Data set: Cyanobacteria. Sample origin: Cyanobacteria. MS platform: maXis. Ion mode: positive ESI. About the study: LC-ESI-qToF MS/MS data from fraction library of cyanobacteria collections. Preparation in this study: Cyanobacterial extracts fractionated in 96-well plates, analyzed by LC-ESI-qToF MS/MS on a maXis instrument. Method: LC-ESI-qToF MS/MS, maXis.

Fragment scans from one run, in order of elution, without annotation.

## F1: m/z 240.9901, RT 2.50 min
big peaks [>50%]	162.9734
mid-size peaks [10-50%]	111.0475 111.1167 163.9733 179.1454 180.9834 182.9784 185.0729 239.1192 239.1684
small peaks [<10%]	111.0801 166.9981 176.9809 191.0474 193.9844 205.1325 224.9640 228.9321

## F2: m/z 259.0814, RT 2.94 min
big peaks [>50%]	219.0992 259.0794
small peaks [<10%]	133.0612 141.0156 169.0496 178.9445 178.9775 179.9606 196.9529 197.0774 207.1727 215.0555 218.0828 220.1039 229.0946 257.0967 257.1402 257.2554

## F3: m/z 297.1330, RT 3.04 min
big peaks [>50%]	219.0990 297.1292
mid-size peaks [10-50%]	237.1096
small peaks [<10%]	101.0042 107.0797 155.1046 185.1147 203.1617 209.1138 218.0312 220.1015 223.0885 243.1057 249.1601 267.1093 279.1200 289.0804 295.1540

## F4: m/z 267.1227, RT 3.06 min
big peaks [>50%]	267.1203
mid-size peaks [10-50%]	222.1474 265.1423
small peaks [<10%]	109.0972 163.0753 170.1024 187.1078 188.0497 193.0830 205.0860 209.0758 223.0900 229.1243 233.1088 247.1344 249.1235 249.1529 265.1049

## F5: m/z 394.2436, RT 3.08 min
big peaks [>50%]	376.2272 394.2407
mid-size peaks [10-50%]	105.0676 137.0983 139.0440 141.0366 149.0708 152.0477 157.1030 163.0760 172.1008 185.0811 189.1265 192.1024 249.1414 279.0411 358.2169 377.2387

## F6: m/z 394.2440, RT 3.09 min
big peaks [>50%]	376.2302 394.2401
mid-size peaks [10-50%]	105.0669 109.1014 140.0339 153.0606 154.0676 163.1117 187.1056 201.0906 267.0771 269.1367 325.1872 327.2037 355.0547 356.0642 358.2137 377.2317

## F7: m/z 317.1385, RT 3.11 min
big peaks [>50%]	315.1746
mid-size peaks [10-50%]	143.0757 149.0951 162.9773 163.0684 169.1113 192.0473 211.0745 237.1062 240.9889 243.0221 243.1339 253.1268 273.1269 278.0977 314.1345 315.1333 315.2228

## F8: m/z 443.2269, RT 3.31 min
big peaks [>50%]	443.2237
mid-size peaks [10-50%]	169.0466 229.1157 261.0740 381.1833 440.9156 441.0984 441.1879 441.2186
small peaks [<10%]	282.1664 323.1835 341.1630 364.1295 365.1923 378.9229 409.2775 413.2152 440.1929

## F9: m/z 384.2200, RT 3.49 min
big peaks [>50%]	384.2168
mid-size peaks [10-50%]	146.0992 158.0748 161.0614 173.1278 181.0497 185.0953 190.0911 203.1013 340.1492 340.7992 343.1548 344.2213 345.2263 362.2320 367.2130 381.1772 382.1990

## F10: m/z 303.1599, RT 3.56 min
big peaks [>50%]	303.1562
mid-size peaks [10-50%]	301.1407
small peaks [<10%]	103.0570 105.0853 112.0482 137.0076 147.0857 203.1028 207.0184 211.0845 221.1519 223.1296 229.1222 237.1530 240.1146 265.2492 285.0983 285.1878

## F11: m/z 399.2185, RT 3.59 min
big peaks [>50%]	203.1051 321.1667 353.1512 397.1303 397.1694 397.2015
mid-size peaks [10-50%]	157.0831 223.0710 224.1263 253.0871 259.1282 270.1565 318.2368 323.1876 355.1823 359.6825 381.1505 397.2510

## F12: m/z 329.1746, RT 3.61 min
big peaks [>50%]	329.1747
mid-size peaks [10-50%]	253.0495 293.2107 327.1570 327.1996
small peaks [<10%]	150.1325 167.0370 169.0495 179.1431 196.1013 225.1987 231.0934 249.1451 250.1780 271.1719 273.1386 284.1507 286.2793
